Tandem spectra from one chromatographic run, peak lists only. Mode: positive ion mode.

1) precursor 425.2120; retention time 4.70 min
70.0263/4.4
98.9428/9.1
112.9607/11.1
116.0405/5.0
125.9610/5.4
128.0777/6.0
130.9723/60.8
131.9757/8.9
139.0959/4.6
148.9861/52.5
166.9977/26.3
167.0398/7.9
168.0011/4.5
185.0496/33.3
212.0644/6.8
213.0459/18.8
214.0485/5.0
215.1201/7.5
223.0293/8.5
266.1138/29.7
267.1188/7.0
268.1205/4.3
280.1295/100.0
281.1315/21.2
297.9770/4.8
393.9667/8.3
413.9729/9.4
415.9688/5.5

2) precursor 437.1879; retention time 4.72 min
70.0253/6.4
71.0259/4.7
110.0386/5.6
120.0526/6.8
130.9744/5.9
148.9836/7.2
183.1268/9.0
187.0079/4.4
234.1096/5.7
303.1105/6.2
434.2762/4.8
435.2671/14.0
437.1882/100.0

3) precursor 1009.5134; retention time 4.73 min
184.0862/2.9
212.0830/16.7
213.0843/2.2
230.0595/2.5
247.0864/10.9
310.0912/3.0
326.1353/2.8
327.1190/21.8
328.1216/3.3
344.1459/100.0
345.1494/18.3
346.1522/2.4
378.0872/7.5
525.1603/6.3
530.2167/3.1
624.2368/4.7
644.2622/8.9
645.2643/2.9
743.3370/2.0

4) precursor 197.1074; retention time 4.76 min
70.0266/40.0
72.0418/6.2
77.0011/6.1
91.0186/18.5
98.0253/47.9
99.0303/4.7
100.0404/8.1
105.0009/12.8
111.9955/13.9
119.0172/9.2
121.0459/5.1
124.0827/63.2
126.0513/3.7
141.1102/24.9
148.9841/3.6
149.0850/3.6
152.0781/5.2
153.0398/22.5
154.0473/100.0
155.0514/6.3
169.1092/35.0
195.0910/3.7
197.1068/38.3

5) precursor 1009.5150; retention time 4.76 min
70.0268/2.6
184.0860/2.8
212.0830/18.2
213.0822/3.0
230.0591/2.8
247.0872/7.4
310.0938/2.5
326.1322/3.5
327.1205/18.0
328.1206/3.8
344.1464/100.0
345.1506/19.2
378.0888/4.7
473.1954/2.5
525.1606/5.4
530.2214/2.3
560.2449/2.1
624.2299/3.7
627.2371/2.0
644.2642/9.5
645.2661/3.3
743.3315/4.2

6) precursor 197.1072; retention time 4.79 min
70.0264/38.6
72.0426/15.9
91.0202/4.6
98.0262/59.3
98.9423/6.5
100.0439/12.4
105.0000/8.6
111.9950/5.7
124.0823/35.2
125.0414/3.8
127.0551/4.5
137.0418/7.5
141.1111/21.4
152.0812/6.2
153.0394/13.4
154.0477/100.0
155.0559/8.0
156.0519/6.3
169.1093/27.1
180.0786/7.0
195.0920/4.8
197.1077/45.5

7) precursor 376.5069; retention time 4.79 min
130.9725/29.7
148.9853/34.5
166.9986/11.3
167.0498/6.7
185.0080/5.8
223.0313/36.9
255.2155/100.0
256.2170/6.9
273.1135/6.4
285.0156/6.4
358.1837/6.7
374.3152/17.6

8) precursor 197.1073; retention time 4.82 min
70.0266/54.7
72.0422/17.4
82.0285/3.7
91.0230/4.0
98.0259/40.0
100.0437/18.3
109.0549/5.4
111.9951/5.5
121.0461/4.7
124.0818/51.1
125.0415/5.1
126.0132/3.7
135.0618/4.5
141.1129/7.1
148.9863/5.8
153.0390/21.4
154.0478/100.0
154.0993/4.8
155.0511/10.8
169.1100/21.9
170.1133/7.1
180.0786/5.0
197.1072/39.3

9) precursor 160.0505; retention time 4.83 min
83.9771/5.9
92.9866/22.1
105.0380/5.9
111.9970/6.7
115.0245/9.6
117.0274/13.8
120.0253/4.1
121.0050/9.8
130.0359/100.0
131.0373/3.8
132.0506/32.7
142.0394/7.7
143.0450/32.8
148.9871/4.0
158.0354/8.3
160.0502/21.8

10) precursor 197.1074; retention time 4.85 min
70.0261/46.2
71.0297/8.2
72.0444/5.6
98.0258/46.7
100.0433/8.9
119.0191/3.5
124.0819/57.8
137.0426/7.0
141.1102/18.8
153.0405/20.5
153.0754/4.8
154.0466/100.0
155.0521/12.5
169.1091/24.8
180.0780/5.3
195.0903/4.2
197.1062/35.7

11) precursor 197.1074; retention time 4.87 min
70.0268/31.4
72.0411/6.5
84.0438/4.9
98.0262/46.5
98.9422/5.2
100.0429/10.6
111.9962/5.6
112.0829/4.7
123.0605/8.4
124.0820/37.9
130.9731/3.9
137.0444/9.1
141.1117/12.9
152.0824/4.3
153.0412/31.5
154.0475/100.0
155.0518/7.2
166.9987/4.9
169.1092/38.9
170.1106/5.0
180.0762/6.4
181.0541/5.1
197.1073/50.1

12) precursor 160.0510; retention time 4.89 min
82.9451/9.3
83.9777/5.7
92.9848/15.7
105.0354/5.5
111.9963/9.4
115.0233/31.2
117.0261/16.8
120.0259/4.9
130.0367/100.0
131.0407/8.9
132.0535/24.2
143.0464/28.9
148.9844/5.1
158.0355/6.8
160.0500/42.0

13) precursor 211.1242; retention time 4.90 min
70.0266/79.2
71.0293/5.7
72.0075/11.5
86.0615/33.1
97.0305/5.3
98.0264/88.1
99.0308/7.0
111.9971/9.0
114.0591/27.1
116.9558/5.7
123.0604/5.3
125.0408/5.5
126.0482/6.8
130.9700/6.6
138.0987/62.5
139.1055/6.5
152.9889/5.6
153.0408/17.2
154.0481/100.0
155.0548/7.4
155.1262/9.2
167.0353/8.1
183.1254/27.2
185.0461/7.9
195.0675/6.2
211.1238/87.1

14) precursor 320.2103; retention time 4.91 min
103.0211/6.6
120.0503/100.0
121.0538/11.7
130.9726/2.0
148.9860/2.9
149.0333/5.7
166.0620/15.5

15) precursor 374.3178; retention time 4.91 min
98.9409/3.9
110.0399/5.9
120.0507/2.7
130.9726/13.1
147.0938/3.2
166.9984/3.9
223.0274/4.8
255.2164/100.0
256.2165/17.6
312.2361/3.0
317.1523/3.2
358.1929/3.3

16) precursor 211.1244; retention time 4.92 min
65.9661/5.4
68.0106/6.5
70.0264/61.5
72.0066/23.7
86.0608/30.1
92.9858/10.3
98.0265/70.2
111.9968/6.4
114.0590/25.8
122.9949/5.2
125.0423/10.9
130.9726/11.2
138.0999/68.1
139.1061/6.1
148.9846/5.2
150.0407/6.1
153.0392/11.1
154.0475/100.0
155.0592/10.2
155.1284/14.6
166.0966/6.8
183.1248/28.9
185.0490/5.4
194.0966/7.9
209.1063/7.7
211.1252/70.3

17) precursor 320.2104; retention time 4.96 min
103.0194/5.5
105.0374/6.4
109.0705/6.0
111.9962/4.3
120.0505/100.0
121.0547/4.9
130.9716/11.2
148.9906/7.7
151.1036/3.8
166.0608/15.1
166.9977/4.6
180.0876/3.9
246.9627/5.4
264.9746/3.7

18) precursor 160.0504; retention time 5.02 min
82.9462/4.4
92.9860/7.0
115.0228/12.7
117.0256/19.8
120.0265/7.0
130.0364/100.0
131.0453/11.9
132.0504/27.1
143.0450/23.3
160.0519/28.3

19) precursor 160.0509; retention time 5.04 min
56.9254/5.6
82.9441/4.7
83.9802/5.4
92.9848/8.9
111.9959/11.1
113.9633/5.2
115.0233/31.4
117.0280/17.8
120.0235/4.7
130.0363/100.0
130.9718/8.3
131.0418/9.2
132.0520/30.6
142.0420/5.4
143.0456/34.1
158.0350/4.9
160.0498/42.1

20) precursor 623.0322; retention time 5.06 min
125.9625/4.1
269.9236/4.5
287.9335/5.0
289.9310/8.2
290.9131/4.3
291.9248/4.8
309.9398/3.8
311.9364/3.8
329.9468/4.1
331.9436/10.9
333.9406/3.8
351.9505/9.4
352.9361/3.8
353.9474/5.9
373.9556/5.1
393.9631/24.0
395.9570/5.0
413.9699/14.1
415.9664/14.7
455.9819/20.1
457.9784/6.5
475.9893/23.3
477.9846/37.1
540.0038/100.0
541.0050/8.9
558.0151/32.6
559.0164/3.8
623.0317/83.4

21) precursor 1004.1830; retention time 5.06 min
212.0829/12.5
247.0867/7.2
299.1215/2.2
326.1334/2.6
327.1189/16.5
344.1464/100.0
345.1491/15.6
346.1504/3.2
362.0916/2.9
509.1663/6.7
608.2368/3.9
644.2649/6.6
645.2686/2.4
743.3333/2.3

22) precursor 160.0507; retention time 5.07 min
83.9784/6.8
92.9866/17.1
101.9930/7.8
115.0234/32.0
117.0269/14.7
118.0323/8.7
120.0275/5.0
130.0360/100.0
131.0409/12.1
132.0518/25.7
133.0268/7.7
142.0370/8.1
143.0467/24.9
158.0359/6.2
160.0514/62.1

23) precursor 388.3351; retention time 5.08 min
81.0340/3.2
86.0624/4.6
116.0392/3.8
122.0414/3.2
130.9734/12.7
133.0365/4.4
140.0411/3.4
176.9855/3.8
217.0997/3.1
244.1163/4.2
255.2148/31.1
256.2218/4.4
269.2325/100.0
270.2355/20.7
271.2411/4.2
299.1483/7.8
386.2648/3.1

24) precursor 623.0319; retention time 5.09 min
269.9229/4.2
287.9343/4.1
289.9299/6.3
290.9138/4.0
291.9247/4.4
311.9355/4.6
329.9473/4.0
331.9422/10.9
333.9371/4.2
351.9511/9.1
353.9463/5.0
373.9539/4.7
393.9632/24.8
395.9595/3.9
413.9698/13.8
415.9656/13.9
455.9819/19.4
457.9793/6.3
475.9893/25.2
477.9846/41.5
478.9832/4.3
540.0034/100.0
541.0072/10.4
558.0148/30.8
559.0198/3.9
623.0317/94.1

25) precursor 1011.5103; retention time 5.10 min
120.0514/14.0
160.0179/4.4
184.0860/3.5
212.0840/18.4
213.0857/3.1
247.0880/8.6
327.1196/17.6
344.0828/13.0
344.1462/96.3
345.1498/13.7
362.0937/29.0
363.0977/6.9
366.1323/3.3
375.1953/3.6
481.1722/10.6
509.1677/33.8
510.1682/7.3
511.1691/3.8
608.2404/18.1
609.2388/5.4
644.2622/6.4
1005.4993/4.5
1005.8401/5.1
1006.1717/3.9
1006.5119/3.4
1009.5326/5.6
1009.8528/3.8
1011.5095/100.0

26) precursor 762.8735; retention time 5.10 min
101.0392/12.4
104.0199/29.7
120.0508/100.0
121.0531/11.9
129.0721/24.8
160.0163/33.1
185.0331/13.2
203.0445/38.7
219.0608/27.3
219.1299/33.7
228.1160/35.0
229.0453/60.1
235.0903/36.0
247.0575/42.6
247.1281/21.5
248.1231/24.4
263.0878/31.8
326.0759/15.6
344.0814/64.9
344.1464/44.5
350.1241/18.4
362.0924/59.5
363.0933/17.1
481.1674/27.5
509.1694/28.1
510.1723/16.9
758.8622/12.0
762.8690/16.9

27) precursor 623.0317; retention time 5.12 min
125.9617/3.9
269.9212/4.2
287.9350/4.6
289.9291/8.4
290.9128/4.0
329.9470/3.8
331.9437/12.7
333.9380/3.8
351.9502/8.8
353.9451/4.3
373.9543/4.3
393.9625/22.9
395.9587/5.4
413.9703/15.1
415.9649/15.9
455.9826/18.1
457.9774/5.8
475.9892/20.7
477.9850/41.0
540.0037/100.0
541.0068/9.6
558.0147/32.6
623.0323/87.1

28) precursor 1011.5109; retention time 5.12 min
120.0508/15.2
133.0315/4.8
212.0849/24.2
230.0589/4.7
247.0569/4.1
247.0876/8.7
327.1179/21.1
344.0849/14.8
344.1464/100.0
345.1502/17.1
346.1513/4.3
362.0914/26.5
363.0943/7.2
364.0909/4.5
366.1350/4.1
463.1620/3.7
481.1699/10.7
509.1677/29.9
510.1671/7.8
608.2387/17.1
609.2340/4.3
644.2655/8.5
891.1511/3.8
911.4904/3.7
1005.8347/7.6
1009.5225/3.5
1009.8669/7.0
1011.5117/71.5

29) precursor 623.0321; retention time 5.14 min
125.9622/4.1
269.9212/5.2
287.9339/4.7
289.9294/8.2
290.9131/4.4
291.9262/3.8
311.9363/3.9
331.9426/13.4
333.9384/4.2
349.9559/3.9
351.9503/8.6
352.9345/4.4
353.9467/4.4
373.9569/4.6
393.9623/27.4
395.9595/4.4
413.9704/15.6
415.9663/13.8
455.9816/20.4
457.9779/7.7
475.9891/22.6
477.9849/36.2
478.9817/3.9
540.0032/100.0
541.0056/10.1
558.0143/31.0
623.0311/81.3

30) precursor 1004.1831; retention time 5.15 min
212.0837/12.3
247.0875/6.8
310.0920/2.1
326.1382/3.3
327.1181/17.7
328.1206/2.3
344.1460/100.0
345.1490/15.0
346.1507/2.6
362.0933/2.4
509.1656/7.6
530.2184/3.8
608.2344/5.2
644.2612/8.1
645.2643/2.6
743.3350/2.5

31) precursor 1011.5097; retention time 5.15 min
70.0263/3.2
120.0485/7.6
160.0164/3.6
212.0829/15.5
229.0450/4.9
247.0921/3.7
326.1373/4.0
327.1163/15.3
344.0856/8.1
344.1463/100.0
345.1523/10.4
359.1457/4.1
362.0937/10.0
363.0979/3.5
375.1911/4.1
438.1603/3.7
481.1692/5.1
509.1692/18.7
510.1741/7.7
608.2451/5.9
627.2343/3.6
644.2654/8.0
843.4736/3.0
856.4003/3.4
1009.2091/6.1
1009.5335/7.8
1009.8741/4.7
1011.5066/38.5

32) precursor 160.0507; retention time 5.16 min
74.9726/4.5
92.9881/13.7
103.0233/4.7
105.0368/5.4
115.0234/20.6
117.0278/11.6
121.0357/8.3
130.0359/100.0
131.0191/8.6
131.0404/9.1
132.0525/27.6
143.0450/24.2
144.0271/5.7
144.0493/5.4
146.0433/7.3
155.0350/5.7
158.0352/5.6
160.0505/47.6

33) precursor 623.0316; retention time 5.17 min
269.9216/5.4
287.9356/4.5
289.9301/6.8
290.9143/5.1
291.9264/4.4
329.9472/4.6
331.9424/14.2
333.9382/5.0
351.9510/9.0
353.9460/6.2
373.9568/6.0
391.9679/4.3
393.9633/22.5
395.9579/4.1
413.9693/14.6
415.9657/14.0
455.9824/22.7
457.9787/8.8
475.9894/23.1
477.9843/42.1
540.0034/100.0
541.0084/10.2
558.0147/36.2
559.0170/4.3
623.0317/99.1

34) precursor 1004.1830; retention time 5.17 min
120.0497/2.1
184.0857/2.1
212.0830/14.4
230.0596/2.1
247.0863/6.0
299.1215/2.7
326.1350/2.1
327.1192/20.2
344.1460/100.0
345.1486/14.5
346.1523/2.2
362.0936/3.6
509.1687/5.4
530.2164/2.3
608.2384/4.2
627.2396/2.2
644.2616/7.6
645.2685/2.7
743.3375/3.2

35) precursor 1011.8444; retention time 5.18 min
120.0519/8.5
212.0835/13.8
247.0873/10.7
316.0871/3.3
327.1202/12.2
344.0810/6.5
344.1464/100.0
345.1486/13.4
359.1478/3.7
362.0976/13.5
363.1036/3.0
366.1330/3.3
481.1583/4.5
509.1672/19.0
510.1693/3.6
608.2376/7.9
609.2491/3.2
644.2604/3.9
743.3406/4.6
1004.2103/4.3
1005.5105/4.5
1005.8255/4.4
1006.4957/3.6
1009.1866/5.5
1009.5201/8.7
1009.8511/9.7
1010.1966/4.8
1011.8491/22.0

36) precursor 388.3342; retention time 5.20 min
70.0257/2.1
88.0402/2.4
114.0607/8.6
130.9733/2.5
132.0734/73.5
133.0763/6.3
148.9845/2.4
150.0866/5.2
283.2491/100.0
284.2534/20.9
285.2574/2.7
388.3339/16.4

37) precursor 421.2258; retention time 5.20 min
84.0439/8.0
100.9591/9.0
112.9594/13.9
130.9728/75.1
141.0628/9.1
146.9551/64.1
148.9851/42.1
166.9983/29.0
183.1271/8.4
211.1235/15.0
221.0337/29.2
287.9331/9.9
321.1320/59.1
322.1380/7.8
393.9609/11.8
413.9682/8.3
419.1778/54.4
421.2253/100.0

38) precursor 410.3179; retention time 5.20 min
70.0266/7.7
130.9701/5.3
132.0728/81.2
133.0774/6.3
153.0757/31.3
169.1110/8.6
184.9659/4.7
197.1100/7.3
211.1195/4.5
215.1186/12.3
293.1139/4.3
295.2573/5.5
298.1654/4.7
325.1389/5.1
410.3175/100.0

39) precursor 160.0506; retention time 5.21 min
92.9866/25.3
105.0381/8.1
111.9971/6.8
115.0222/15.9
117.0278/22.2
121.0062/7.6
121.0356/5.2
130.0357/100.0
131.0219/7.0
131.0410/17.5
132.0515/25.8
142.0396/7.7
143.0455/38.5
145.0409/5.3
158.0362/5.8
160.0513/43.9

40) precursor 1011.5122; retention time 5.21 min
120.0511/6.9
129.0734/4.0
187.0451/4.0
212.0839/19.9
247.0872/3.5
327.1181/17.1
328.1236/3.7
344.1460/100.0
345.1481/12.7
362.0921/15.8
481.1718/4.5
509.1700/16.9
608.2335/8.2
644.2673/12.3
1009.1978/7.3
1009.5237/8.6
1009.8521/10.5
1011.5099/19.3

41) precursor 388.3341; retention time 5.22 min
70.0271/5.3
88.0388/3.2
97.0663/2.2
114.0602/9.8
130.9705/4.1
132.0736/77.1
133.0753/9.2
148.9868/3.0
150.0865/7.3
176.9833/2.3
225.0279/2.1
283.2497/100.0
284.2537/15.9
388.3349/11.7

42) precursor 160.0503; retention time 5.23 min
83.9817/4.5
92.9849/18.7
98.9886/5.1
111.9952/4.3
112.9578/5.0
115.0236/21.4
117.0254/16.8
130.0366/100.0
131.0403/6.6
132.0516/17.4
142.0384/11.1
143.0471/25.9
160.0517/43.4

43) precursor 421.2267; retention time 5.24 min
70.0267/32.0
82.9429/15.7
84.0457/12.5
98.9413/18.8
130.9716/100.0
146.9553/51.0
148.9864/72.0
166.9996/47.2
205.0211/22.8
211.1246/20.6
221.0327/53.0
321.1312/74.9
322.1346/24.4
393.9599/21.9
419.1765/60.6
421.2254/70.9

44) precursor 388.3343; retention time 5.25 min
85.0667/2.4
88.0402/2.9
97.0676/3.4
114.0602/13.1
130.9722/2.3
132.0733/58.3
133.0772/6.0
150.0862/4.8
194.9948/2.9
225.0261/3.0
283.2481/100.0
284.2524/17.4
388.3333/17.1

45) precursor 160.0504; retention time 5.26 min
92.9861/14.4
103.0210/5.8
111.9955/5.1
115.0228/20.8
116.0187/5.2
117.0258/19.4
130.0356/100.0
131.0410/16.0
132.0519/28.2
142.0331/7.6
143.0463/25.2
158.0375/7.0
160.0495/40.6

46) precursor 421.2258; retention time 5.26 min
70.0269/15.2
86.0609/14.2
112.9592/19.7
118.9687/15.0
130.9718/94.5
146.9554/13.8
148.9853/100.0
149.9872/13.4
166.9943/14.0
289.9259/16.9
307.9802/13.4
321.1324/14.6
351.9509/15.4
359.1427/18.1
362.2603/21.5
363.2621/17.5
393.9647/25.6
419.2642/14.8
421.2210/32.7

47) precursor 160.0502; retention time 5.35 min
83.9781/11.3
92.9849/9.4
115.0225/28.4
117.0269/14.1
120.0231/10.4
130.0361/100.0
131.0413/14.6
132.0543/23.9
133.0236/5.3
133.0578/6.2
142.0381/13.2
143.0458/27.0
160.0506/31.3

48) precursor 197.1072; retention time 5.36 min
70.0261/36.6
98.0260/64.2
100.0403/6.3
124.0823/58.2
137.0424/9.5
141.1121/24.2
152.0819/8.7
153.0395/22.3
154.0474/100.0
155.0481/11.8
169.1096/20.8
170.1116/5.5
180.0798/6.1
195.0928/4.9
197.1067/48.9

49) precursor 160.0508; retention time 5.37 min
92.9854/9.5
115.0228/21.0
116.0202/7.5
117.0270/15.7
128.0178/5.0
130.0368/100.0
131.0399/13.6
132.0526/22.1
142.0394/8.6
143.0458/34.1
144.0481/4.7
160.0512/17.0

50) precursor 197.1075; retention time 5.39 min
70.0264/51.6
72.0422/14.3
98.0265/42.0
100.0433/10.7
109.0527/4.7
111.9974/5.1
124.0820/43.7
125.0410/4.7
127.0562/4.7
137.0441/10.5
141.1120/5.5
152.0782/5.2
153.0407/15.6
154.0477/100.0
155.0429/6.9
169.1087/31.2
180.0790/9.6
197.1082/37.6

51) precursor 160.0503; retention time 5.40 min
92.9854/19.6
115.0225/18.3
117.0269/9.8
118.0347/5.4
120.0254/6.7
130.0363/100.0
131.0425/8.5
132.0527/10.8
143.0454/21.9
158.0332/8.8
160.0502/27.6

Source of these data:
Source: Staphylococcus sp.
Mass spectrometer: impact HD
Medium: TSB
Setting: human skin isolate
Material: culture extract of skin isolate
Extract: SPE HLB, 100% MeOH elution
Data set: Human Skin Microbiome Isolates
Keywords: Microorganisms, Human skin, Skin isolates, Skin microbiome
